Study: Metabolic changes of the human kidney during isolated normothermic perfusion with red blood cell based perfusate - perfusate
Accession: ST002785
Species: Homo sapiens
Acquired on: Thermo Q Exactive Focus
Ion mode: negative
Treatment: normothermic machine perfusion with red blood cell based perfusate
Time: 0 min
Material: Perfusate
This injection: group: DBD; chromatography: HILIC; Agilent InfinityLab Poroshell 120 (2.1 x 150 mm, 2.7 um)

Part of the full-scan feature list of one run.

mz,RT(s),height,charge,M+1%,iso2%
378.916,744,6.5e4,-,-,-
681.968,744,5.5e4,-,-,-
83.033,744,3.8e4,-,-,-
174.895,745,2.8e5,-,-,-
115.007,745,2.7e5,-,-,-
293.176,745,3.4e4,-,-,-
306.981,745,4.2e4,-,-,-
288.082,745,3.9e4,-,-,-
244.905,745,3.5e4,-,-,-
302.947,745,1.4e5,-,-,-
240.973,745,1.2e5,-,-,-
422.862,745,7.7e4,-,-,-
508.964,745,7.1e4,-,-,-
380.876,745,6.6e4,-,-,-
139.804,745,4.2e4,-,-,-
344.957,746,2.4e5,-,-,-
220.944,746,2.3e5,-,-,-
592.829,746,2.1e5,-,-,-
274.916,746,1.9e5,-,-,-
258.964,746,1.7e5,-,-,-
442.992,746,1.3e5,-,-,-
417.869,746,1.2e5,-,-,-
356.889,746,1.1e5,-,-,-
596.845,746,1.0e5,-,-,-
400.879,746,7.8e4,-,-,-
264.953,746,5.4e4,-,-,-
526.079,746,5.4e4,-,-,-
264.933,746,4.5e4,-,-,-
311.085,746,4.3e4,-,-,-
129.005,746,4.0e4,-,-,-
414.087,746,3.6e4,-,-,-
117.055,746,3.4e4,-,-,-
406.840,746,3.4e4,-,-,-
239.997,746,1.1e5,-,-,-
420.882,746,8.5e4,-,-,-
143.071,746,7.1e4,-,-,-
221.104,746,4.7e4,-,-,-
142.245,746,4.7e4,-,-,-
169.011,746,4.3e4,-,-,-
384.950,746,6.9e4,-,-,-
